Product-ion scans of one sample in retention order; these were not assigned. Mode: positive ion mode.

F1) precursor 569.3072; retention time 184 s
      M/Z Intensity
-------------------
 120.0771        19
 141.0720        22
 149.0779        19
 167.0697        18
 183.9448        19
 244.1384        21
 292.1789        16
 309.9303        20
 325.2013        16
 435.1685        17
 440.9837        21
 466.2150        20
 501.0672        21
 505.2682        30
 513.2358        17
 513.8491        25
 519.2546        21
 525.8058        20
 526.5043        22
 561.2792        16
 564.5326        21
 565.3321        16
 565.8101        25
 566.2647        23
 566.7668        22
 566.8094        18
 567.7926        33
 569.3146       100

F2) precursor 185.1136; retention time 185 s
      M/Z Intensity
-------------------
  90.9357         7
 105.9955        15
 123.0858        19
 126.0870         6
 128.1491        16
 128.9570        16
 133.9818        19
 141.9566        13
 143.9325        13
 159.0695        16
 162.0098        19
 163.1183        10
 180.0249        14
 183.1709        19
 185.1147       100

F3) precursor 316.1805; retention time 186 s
      M/Z Intensity
-------------------
  76.0403        48
  99.0441        64
 107.0575        80
 122.0655        53
 130.9968        79
 135.0783       100
 147.1185        61
 159.0871        67
 167.0336        80
 177.1153        20
 196.9788        61
 203.0926        56
 207.9515        55
 225.0998        83
 232.1215        41
 244.0420        58
 245.9485        91
 247.0875        68
 258.9730        15
 261.1395        67
 262.1278        68
 274.1792        68
 277.1963        58
 282.1456        53
 293.0845        42
 297.1497        41
 307.6743        88
 314.2090        64

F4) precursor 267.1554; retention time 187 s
      M/Z Intensity
-------------------
  95.0465        10
 123.0836         7
 127.0610         8
 133.1055        11
 135.8219         7
 137.1379         8
 145.0641         6
 159.1122         4
 185.1101         7
 197.1157         7
 205.0059         9
 205.0871         8
 209.1142         7
 217.0817         6
 218.0975         5
 233.1415         3
 245.1813         8
 249.1143         7
 249.1426         2
 251.2266         8
 252.1738         7
 265.1007        13
 265.1447        15
 267.1554       100

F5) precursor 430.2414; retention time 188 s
      M/Z Intensity
-------------------
  99.0438        19
 102.0897        12
 117.0561        15
 124.1146        15
 159.0662        26
 186.2056        14
 203.1464        14
 216.1199        38
 219.1333        19
 255.1534        13
 311.1858        13
 313.2043        18
 314.9962        18
 316.1523        14
 320.1674        13
 322.1112        13
 326.1889        16
 328.2266        18
 362.9123        15
 369.2372        23
 384.8650        13
 392.0157        14
 406.6753        16
 418.8744        17
 425.2652        16
 427.2704        14
 428.2467        35
 430.2437       100

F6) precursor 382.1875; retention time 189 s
      M/Z Intensity
-------------------
  96.0348        20
 109.0207        25
 120.0799        17
 154.0986        26
 177.1153        16
 219.9915        15
 234.1667        14
 241.0632        16
 261.0944        14
 283.1661        17
 302.1209        20
 305.1624        16
 323.0835        24
 323.2338        16
 324.1875        15
 327.0198        13
 331.1646        21
 342.0788        21
 349.1755        15
 352.0376        20
 360.2744        14
 363.1360        15
 363.2156        13
 363.9557        16
 370.1250        15
 376.1841        18
 379.1894        20
 382.1887       100

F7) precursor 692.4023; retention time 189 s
      M/Z Intensity
-------------------
  94.9708        19
 109.0269        19
 133.0802        21
 199.0962        20
 214.9609        25
 227.0490        17
 241.0787        19
 267.0973        21
 283.1862        24
 330.1006        21
 437.2426        20
 482.1850        26
 561.5148        19
 581.3102        27
 601.1411        17
 612.0524        26
 641.2965        23
 651.4722        17
 669.0952        21
 670.2592        16
 675.3682        31
 675.3884        27
 677.3657        22
 688.6915        33
 689.8225        19
 690.3743        19
 690.7299        19
 692.4099       100

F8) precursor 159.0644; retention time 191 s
      M/Z Intensity
-------------------
  97.9656        24
  98.9728        25
 100.0867         8
 138.9642        20
 141.9599        19
 157.0877        27
 159.0655       100

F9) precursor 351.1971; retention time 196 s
      M/Z Intensity
-------------------
 107.0471        70
 117.0776        97
 127.0788        72
 131.0401        67
 133.0710        66
 155.0289        52
 170.2228        52
 177.1126        79
 196.0886        72
 204.9801        51
 210.1211       100
 217.1197        72
 218.0503        72
 219.1744        56
 229.1231        59
 236.0006        88
 237.0106        80
 239.0895        75
 241.0909        77
 271.1621        62
 277.0636        93
 307.1841        61
 310.0840        95
 318.1583        79
 326.2247        77
 328.1544        64
 349.1939        57
 349.2348        52

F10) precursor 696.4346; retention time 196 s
      M/Z Intensity
-------------------
 120.0879        39
 169.1028        29
 229.0629        36
 244.8852        29
 249.0387        37
 290.0461        35
 307.1821        37
 325.1938        32
 358.1581        39
 383.0046        35
 397.2462        35
 401.2349        45
 439.2464        39
 441.3136        29
 506.7721        44
 538.8972        38
 640.3641        44
 679.4619        35
 680.4186        36
 688.3831        43
 692.8392        37
 692.8969        31
 693.3972        44
 693.4995        45
 693.5676        45
 693.6882        32
 694.3331        37
 696.4415       100

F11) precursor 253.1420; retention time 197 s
      M/Z Intensity
-------------------
  95.0853        33
 123.1211        29
 125.0944        38
 143.1027        28
 165.9602        27
 181.1643         9
 191.1868        47
 205.2625         5
 211.0859        24
 219.2034        27
 227.0313         9
 235.1302        37
 251.1302        34
 253.1393       100

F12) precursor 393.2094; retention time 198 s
      M/Z Intensity
-------------------
  95.0465        56
 120.0838        78
 133.0829        67
 146.0582        75
 149.0196        59
 199.1833        69
 205.0686        56
 205.1342        64
 215.0368        67
 227.1709        58
 228.1763        73
 233.0595        61
 234.1698        75
 243.1071        59
 251.9589        56
 252.1303       100
 261.1351        59
 277.1433        59
 280.1333        64
 282.0453        70
 295.1974        66
 305.1561        72
 333.2832        67
 348.1721        78
 371.2171        78
 391.1898        72
 391.2517        81
 391.6691        72

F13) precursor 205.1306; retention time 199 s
      M/Z Intensity
-------------------
  93.0258         9
 100.8687        13
 109.0955        11
 113.0280        17
 118.0638        10
 135.0482         6
 135.0829        10
 138.0343        10
 139.0744        12
 143.9975        11
 144.0232        11
 146.0605        11
 146.1111         7
 150.1100        15
 155.0587        14
 158.0569        11
 162.0089        11
 162.9662        10
 176.1155         4
 178.1177        24
 185.1154         7
 186.9534        11
 203.1123         7
 205.1301       100

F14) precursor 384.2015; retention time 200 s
      M/Z Intensity
-------------------
 173.0702         9
 195.1228        16
 206.1015        11
 210.1169        22
 210.9904        20
 237.8141        17
 243.1411        19
 254.1433        11
 273.1881        16
 277.1465        12
 278.0485        15
 278.1912        11
 279.1347        14
 283.1459        16
 285.1790        13
 313.2113        17
 325.0432        13
 326.1529        18
 332.1794        13
 338.2172        16
 348.1868        15
 351.7014        16
 359.2211         9
 379.0072        12
 381.9382        11
 382.1883        41
 382.2494        14
 384.2015       100

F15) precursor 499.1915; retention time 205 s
      M/Z Intensity
-------------------
 110.0434        27
 130.0646        30
 149.9564        23
 195.1284        29
 205.0202        36
 207.0628        34
 229.0841        20
 235.1210        22
 241.1900        20
 245.1159        20
 275.2051        23
 281.1202        25
 289.1115        30
 324.1648        27
 324.2365        30
 331.1864        34
 335.2227        20
 427.2746        22
 428.7322        26
 442.7324        36
 459.2493        34
 473.9259        25
 478.2990        27
 479.2266        25
 483.0071        37
 491.8390        20
 497.2386        28
 499.1922       100

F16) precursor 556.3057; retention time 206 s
      M/Z Intensity
-------------------
 110.0748        35
 131.0789        35
 210.1213        39
 239.1143        37
 253.1261        35
 272.1465        44
 303.1217        39
 305.1518        39
 336.1453        38
 337.1239        41
 340.1602        50
 360.2141        36
 363.2423        48
 481.2505        54
 497.2654        37
 511.0739        39
 519.2955        60
 531.0352        35
 534.7981        38
 536.3964        35
 542.0023        35
 542.7532        38
 548.2968        39
 553.2967        71
 553.6432        47
 554.5568        50
 554.6740        47
 556.3097       100

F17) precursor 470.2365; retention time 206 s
      M/Z Intensity
-------------------
 120.0837         9
 135.0067        10
 171.0679        10
 221.1384        11
 223.1407         9
 271.0936        10
 274.1365        12
 276.1668        14
 287.1488        10
 316.2516         9
 318.6736         9
 322.1720         8
 341.1851        11
 349.1756        10
 371.1827         8
 458.8657        14
 459.2550        11
 459.7444        15
 465.5277        12
 467.2513        17
 467.2814         8
 468.2068        15
 468.2527        10
 468.3016        10
 470.2407       100

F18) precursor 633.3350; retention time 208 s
      M/Z Intensity
-------------------
 145.1024         7
 148.0735         6
 191.1069         6
 243.1017         6
 293.2105         6
 316.1735         8
 331.1791         7
 341.1996         6
 350.8361         6
 373.1945         6
 375.2042         7
 392.1931         7
 464.3001         6
 481.2589         7
 492.7662         7
 546.2360         8
 567.3022         6
 574.3301        10
 589.3079         6
 609.5340         8
 622.3430        16
 622.8463        12
 630.0214         7
 630.8460         6
 631.2759         6
 631.3334         7
 631.3677         6
 633.3359       100

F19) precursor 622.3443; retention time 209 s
      M/Z Intensity
-------------------
 153.0282        80
 199.1046        69
 216.1004        69
 234.1058        66
 261.1394        89
 276.1501        69
 303.1146        70
 325.1976        69
 373.9292        80
 383.9323        78
 395.2299        70
 432.2917        67
 437.2341        78
 503.2702        70
 512.2261       100
 513.9843        81
 517.9038        75
 541.2516        77
 550.0756        89
 555.5646        80
 589.8332        67
 590.3116        73
 619.0197        86
 619.8018        73
 619.8165        67
 620.0599        75
 620.2958        94
 620.7887        70

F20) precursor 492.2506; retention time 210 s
      M/Z Intensity
-------------------
 137.0540        29
 175.0765        40
 186.0916        30
 188.1089        45
 200.1507        37
 222.8999        29
 227.1633        31
 235.1210        36
 289.0033        33
 296.1454        45
 309.1634        34
 333.1815        35
 339.1551        36
 367.7130        33
 377.1769        33
 393.1003        32
 421.8983        36
 432.1182        31
 445.2991        33
 454.0607        35
 461.2690        36
 477.2246        43
 479.5622        38
 481.2592       100
 481.3246        34
 481.7701        39
 484.2896        33
 492.2525        83

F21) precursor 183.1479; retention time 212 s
      M/Z Intensity
-------------------
  95.0485        22
  97.0674        24
  97.9675        29
 113.9610        17
 131.0834        29
 142.9647        26
 154.1184        28
 156.0989        32
 156.1364        99
 158.1346        41
 159.9694        30
 162.0909        31
 163.1086        25
 183.1476       100

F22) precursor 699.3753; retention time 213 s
      M/Z Intensity
-------------------
 132.1018        10
 133.0804        11
 199.0963        11
 225.1013         9
 233.0718        11
 233.1325        10
 270.8578        11
 277.0905        11
 303.7840         9
 463.1990         8
 481.2605        19
 534.0070         9
 536.3182        11
 622.3076         9
 655.3340        11
 660.6793        10
 675.8723         9
 688.3844        27
 688.8907         9
 689.4113        17
 689.8992        10
 696.0184        14
 696.3685         9
 696.8990        24
 697.0006        13
 697.3735        10
 697.7799        10
 699.3734       100

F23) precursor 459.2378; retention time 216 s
      M/Z Intensity
-------------------
 115.1028         7
 166.0809         9
 198.0251         6
 198.9167         6
 199.0992         8
 203.1325         7
 219.1689         6
 228.1695         8
 243.1197         6
 265.1398         7
 300.1458         7
 302.1109         7
 303.1600         8
 305.1663         7
 347.2484         8
 349.1685         7
 371.2520         6
 377.2004         6
 383.1299         6
 395.0168         7
 415.2412         6
 429.2314         8
 429.2603         6
 432.1682         7
 437.2303         6
 451.9727         9
 457.2496        11
 459.2383       100

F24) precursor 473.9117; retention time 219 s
      M/Z Intensity
-------------------
 113.0092        13
 170.0335        12
 203.0332        11
 241.8243        16
 248.1354        17
 253.1927        14
 271.9760        12
 280.8402        18
 288.1516        15
 303.1773        13
 305.1593        13
 327.2038        12
 340.6855        16
 386.2371        13
 393.2190        14
 411.8899        11
 423.2201        13
 428.2177        16
 466.8731        12
 470.2421        13
 471.6717        15
 471.8792        15
 471.9174        19
 472.2415        15
 473.9128       100

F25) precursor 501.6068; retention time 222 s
      M/Z Intensity
-------------------
  89.0947        54
 135.0947        69
 151.1165        58
 179.0677        58
 212.0994        69
 217.1024        72
 223.1498        62
 227.0735        61
 254.1469        64
 261.1333        96
 283.1716        61
 287.1490        66
 327.2002        77
 349.1866        58
 370.9683        62
 371.1562        64
 378.0474        55
 393.2004        85
 437.2354        86
 480.7881        64
 481.2637        96
 487.1411        59
 495.9323       100
 496.2709        76
 496.6034        66
 496.6845        64
 499.2205        72
 499.6920        57

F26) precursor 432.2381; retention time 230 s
      M/Z Intensity
-------------------
 104.9960        27
 109.0395        32
 145.0642        33
 149.0027        39
 156.1190        31
 181.0681        32
 223.1290        42
 245.1286        36
 260.1244        33
 276.9614        39
 293.2122        92
 294.1625        46
 294.2176        43
 296.2176        38
 296.3580        35
 311.2221        44
 325.0006        35
 343.0665        42
 408.2305        29
 413.8148        58
 414.1105        46
 415.2428        42
 417.2512        51
 429.1655        56
 430.2175        43
 430.2869        38
 430.3289        42
 432.2395       100

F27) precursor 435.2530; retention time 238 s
      M/Z Intensity
-------------------
 113.0281        51
 173.1067        32
 192.0685        36
 193.0794        24
 205.1172        35
 222.0806        45
 233.0778        27
 286.1111        26
 299.1913        39
 304.1274        24
 309.1565        34
 310.1196        31
 314.1457        44
 314.8551        41
 317.1832        28
 335.1864        35
 336.8208        28
 351.0452        37
 351.2242        37
 354.1471        27
 414.2285        52
 415.1639        37
 415.2328        27
 416.1256        31
 416.2455        25
 426.2963        45
 432.2447       100
 433.2408        45

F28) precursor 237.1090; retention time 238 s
      M/Z Intensity
-------------------
  84.0782        15
 175.1082        11
 176.0127        11
 177.0863         3
 181.8723        13
 186.0619        20
 190.0438         9
 193.1181        13
 197.0209        11
 199.0598        10
 203.1552        18
 216.9382        12
 221.1356        12
 224.0843        13
 235.0907         9
 235.1353        37
 237.1111       100

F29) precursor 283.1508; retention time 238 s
      M/Z Intensity
-------------------
 111.1151        31
 131.0015        23
 177.1632        28
 194.0513        28
 215.7468        18
 219.2072        24
 225.7378        32
 227.1155        24
 235.0937        31
 241.0233        19
 243.2314        34
 245.0475        13
 247.1394        21
 257.2562        32
 263.2376        31
 265.2467        18
 281.1271        34
 281.1827        27
 283.1524       100

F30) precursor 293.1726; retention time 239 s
      M/Z Intensity
-------------------
 111.0413        24
 135.0461        42
 151.0993        32
 169.0927        31
 185.1535        27
 187.0677        44
 203.0927        46
 211.0340        21
 223.0933        32
 232.1126        35
 245.1566        27
 248.8915        40
 252.0539        38
 260.1757        64
 269.8401        29
 273.1588        48
 278.1351        32
 286.1212        39
 290.1584        29
 291.1492        38
 291.2051        32
 293.1717       100

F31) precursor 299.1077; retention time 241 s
      M/Z Intensity
-------------------
  96.0095        11
 107.0431         8
 118.9089         7
 158.1297         9
 182.9987         9
 201.0500         8
 205.8247         9
 207.1173        10
 209.1186         9
 209.1992         7
 211.0524        16
 217.1288        10
 237.1212         9
 237.2132         8
 239.0960         7
 239.2475         9
 254.2166         7
 257.2477         9
 258.2498        18
 259.1718        10
 275.2416         9
 278.1184         9
 295.2352        10
 297.0573        18
 297.1614        13
 297.2082        10
 297.2389         9
 299.1085       100

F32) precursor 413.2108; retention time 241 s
      M/Z Intensity
-------------------
 109.0644        33
 167.0672        43
 171.0575        40
 177.0837        36
 195.0284        35
 220.9136        26
 228.0913        41
 239.0826        34
 250.9334        36
 261.0496        45
 263.1601        40
 294.2272        55
 295.0642        50
 305.8897        62
 343.1548        32
 344.1657        43
 352.1835        26
 354.2332        44
 357.0896        51
 362.1736        31
 369.1304        39
 388.1951        31
 392.3905        27
 393.9612        48
 395.1471        36
 411.2235        37
 411.2777        42
 413.2159       100

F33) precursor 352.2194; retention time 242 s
      M/Z Intensity
-------------------
 135.0807        51
 164.9184        64
 185.1210        50
 191.1126        51
 219.9860        56
 233.0110        32
 233.1143        55
 264.0811        50
 282.0956        71
 287.1826        53
 292.9484        41
 296.9647        46
 307.1442        47
 309.1600        40
 315.1766        31
 317.2115        32
 327.1676        63
 329.9310        49
 331.1975        62
 331.2228        23
 333.2035        50
 335.1755        45
 335.2156        40
 341.2403        44
 345.3409        44
 348.7110        68
 350.2104        54
 352.2209       100

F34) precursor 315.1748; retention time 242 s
      M/Z Intensity
-------------------
 110.0059        24
 122.9887        45
 132.9151        49
 147.0099        53
 149.0610        44
 159.9393        43
 160.9730        42
 174.9344        17
 189.1094        33
 189.1559        17
 191.9500        35
 206.9484        44
 207.9511        36
 209.9425       100
 216.9382        44
 217.9493        51
 251.1415        78
 261.1429        39
 267.9840        59
 280.1501        40
 313.1588        42
 313.1834        56

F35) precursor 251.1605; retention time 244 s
      M/Z Intensity
-------------------
 210.0492        15
 230.0945        17
 244.1478        31
 249.1469        19
 249.2117        22
 251.1623       100

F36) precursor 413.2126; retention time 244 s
      M/Z Intensity
-------------------
  96.1109        33
 129.9239        25
 140.1540        34
 217.1434        29
 232.9623        43
 259.0917        47
 262.1762        34
 268.1328        36
 343.9257        22
 345.3630        38
 351.1719        31
 355.1778        27
 360.1688        34
 385.1151        35
 392.8715        33
 397.2110        27
 397.2943        38
 406.2060        13
 411.1952        38
 411.2558        41
 413.2145       100

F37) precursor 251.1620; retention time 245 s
      M/Z Intensity
-------------------
  95.0872        13
 105.0284        10
 110.9785         8
 136.0051         9
 155.0413         3
 170.0955        12
 176.0124        16
 177.1284        10
 186.0154        12
 193.0044         9
 193.0819         9
 193.9041        14
 195.9158        14
 213.1263         9
 215.1091        11
 225.2623         8
 231.0522        10
 233.1488        10
 244.8540        11
 245.9202         9
 249.1451        19
 251.1621       100

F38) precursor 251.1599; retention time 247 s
      M/Z Intensity
-------------------
  91.1275        15
 119.0846         5
 131.0834        22
 154.0838        12
 190.1341        24
 194.2008        20
 195.1060        24
 195.1617         5
 237.8202        36
 249.1110        26
 251.1595       100

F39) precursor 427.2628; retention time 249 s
      M/Z Intensity
-------------------
  81.0277        38
 118.0402        44
 152.8979        17
 172.0560        33
 209.0811        26
 221.1355        49
 247.0768        40
 251.1541        43
 263.1924        37
 308.1600        27
 321.2333        20
 321.2618        28
 340.7919        11
 365.0807        39
 366.0929        30
 370.2172        14
 379.1548        35
 379.7713        11
 383.0051        25
 392.7178        25
 410.2595        26
 423.0644        30
 424.2952        44
 425.2857        35
 427.2676       100

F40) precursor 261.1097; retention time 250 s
      M/Z Intensity
-------------------
  84.0691        63
 113.9654        94
 153.8148        98
 175.0397        33
 197.8725        10
 223.9652        48
 240.8874        96
 250.1207       100

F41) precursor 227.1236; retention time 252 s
      M/Z Intensity
-------------------
  95.9705        21
 103.0776        33
 127.9669        28
 130.8444        17
 141.0863        31
 145.1842        25
 158.9543        16
 169.0462        22
 177.0493        38
 206.9428        36
 207.1375        44
 207.1833        19
 207.9891        23
 208.1642        34
 209.1878        26
 216.9354        25
 227.1263       100

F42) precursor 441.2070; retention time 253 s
      M/Z Intensity
-------------------
 121.0826        16
 126.0245        18
 137.1357         7
 139.1099        20
 141.9505        10
 193.1127         6
 197.0796        16
 199.1105        12
 235.1396         9
 236.0652        20
 254.1311         4
 261.1141        19
 292.0704         9
 312.1525         7
 313.1942         9
 329.1039        14
 369.1154        20
 369.3831        13
 373.0143        10
 373.0912        12
 401.7262        14
 410.1227        12
 418.9197        20
 438.2801         9
 439.0095        11
 439.2235        12
 439.2681        16
 441.2047       100

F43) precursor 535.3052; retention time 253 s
      M/Z Intensity
-------------------
 129.1018        37
 143.0342        32
 178.9932        50
 188.7839        38
 191.0715        52
 195.1759        36
 214.1187        41
 228.1154        30
 233.1296        35
 243.1570        47
 252.1646        39
 265.1593        30
 266.1714        39
 287.1660        32
 291.1086        37
 291.1595        35
 335.1902        50
 337.0914        43
 349.1834        41
 355.0205        35
 381.7677        31
 401.2436        35
 473.2292        32
 511.1418        33
 515.2809        32
 517.3023        33
 519.2823        50
 535.3063       100

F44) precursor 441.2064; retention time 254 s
      M/Z Intensity
-------------------
 156.0792        12
 167.1111         9
 169.1084        13
 179.1850         9
 189.0657         6
 221.1505        13
 236.1356         9
 246.1393        10
 261.1012        13
 331.2267        10
 339.2104         9
 343.8448         3
 347.1410         4
 348.8116         3
 359.7878         6
 370.2519         9
 388.2229        11
 408.2909         8
 422.1973         6
 422.3036        13
 424.2773         3
 429.8450         4
 436.4612         5
 437.2599         5
 439.1806         8
 439.2306         7
 441.2112       100

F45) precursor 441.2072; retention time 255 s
      M/Z Intensity
-------------------
 146.0992         7
 147.1137        24
 166.0372        22
 177.0863        31
 218.7947        11
 233.0900        23
 233.1538        22
 269.2094        16
 285.1188        19
 292.1212        18
 311.1825        21
 323.2161         6
 333.1998        12
 376.0144        19
 392.2445        22
 415.1882        18
 438.3094        21
 438.5089        14
 439.1927        21
 441.2125       100

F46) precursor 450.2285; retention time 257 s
      M/Z Intensity
-------------------
  97.0674        32
 111.0490        34
 123.0791        25
 127.0722        27
 155.0712        58
 165.0538        24
 173.0755        32
 175.0791        25
 261.1009        22
 328.2231        18
 337.9186        46
 339.9201        21
 357.1947        25
 366.9500        17
 369.6964        33
 378.0045        15
 389.9497        33
 391.2320        20
 429.2063        17
 433.2065       100
 433.2574        20
 434.2016        22
 435.2065        29
 436.2153        32
 442.2342        28
 446.0385        20
 447.2900        26
 448.3040        30

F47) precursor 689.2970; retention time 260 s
      M/Z Intensity
-------------------
 104.9856        20
 112.0842        20
 177.1127        19
 222.1257        24
 261.0719        21
 308.1598        19
 327.1350        17
 331.1284        18
 347.1516        18
 347.1849        26
 375.1734        17
 462.8732        19
 553.2918        23
 588.1200        18
 592.7723        17
 601.1801        17
 601.2533        23
 611.1861        23
 617.3916        27
 632.8671        24
 649.3555        24
 652.7987        21
 655.1246        22
 678.3732        25
 679.2132        24
 686.0991        25
 686.6560        27
 689.2963       100

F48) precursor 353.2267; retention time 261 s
      M/Z Intensity
-------------------
 125.0344         7
 129.0724         9
 177.1261         6
 193.0822         8
 210.1127         6
 236.9068         9
 238.8929         8
 241.2025         7
 257.1284         6
 259.2007         6
 265.1483         9
 286.2862         7
 291.2001         7
 293.1562         6
 297.0607         8
 304.9889         6
 311.2177         7
 320.7092         8
 326.1568         6
 330.8933         7
 332.8694         6
 333.2216         7
 336.1819         7
 336.3461         6
 351.0452         9
 351.1765        17
 351.2054        18
 353.2299       100

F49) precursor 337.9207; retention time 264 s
      M/Z Intensity
-------------------
 225.1671        68
 245.1442        81
 251.0912       100
 264.2106        66
 275.1889        81
 281.1939        70
 284.7058        66
 294.8080        74
 301.1845        57
 318.3790        49
 335.0773        49
 335.2116        81
 335.2412        64
 335.7516        68
 336.2404        68
 337.9175        42

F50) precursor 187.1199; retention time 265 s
      M/Z Intensity
-------------------
  94.1252        12
  95.0931        29
  96.9341        32
 125.9820        20
 127.0924        21
 134.0233        25
 135.0784        26
 141.0933        29
 143.9957        22
 159.0972        21
 163.1137        17
 163.1315        16
 167.1443        18
 187.1215       100

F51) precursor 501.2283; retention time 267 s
      M/Z Intensity
-------------------
  77.0328        27
 123.0417        23
 154.1334        18
 157.1027        27
 183.0714        21
 188.9342        20
 245.1472        17
 249.0139        24
 253.1768        24
 288.2461        39
 303.9366        27
 310.0391        26
 314.9329        28
 316.1031        29
 327.1497        25
 337.9182        21
 339.1883        21
 339.9107        17
 356.1876        19
 375.1351        17
 447.2502        17
 467.1267        19
 473.2116        18
 481.2507        21
 481.2943        22
 486.2760        17
 499.2499        36
 501.2265       100

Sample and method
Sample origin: Homo sapiens
Acquired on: maXis
Preparation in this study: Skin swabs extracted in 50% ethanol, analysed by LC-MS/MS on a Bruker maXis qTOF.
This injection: material: facial skin swab; time: day 1
Dataset: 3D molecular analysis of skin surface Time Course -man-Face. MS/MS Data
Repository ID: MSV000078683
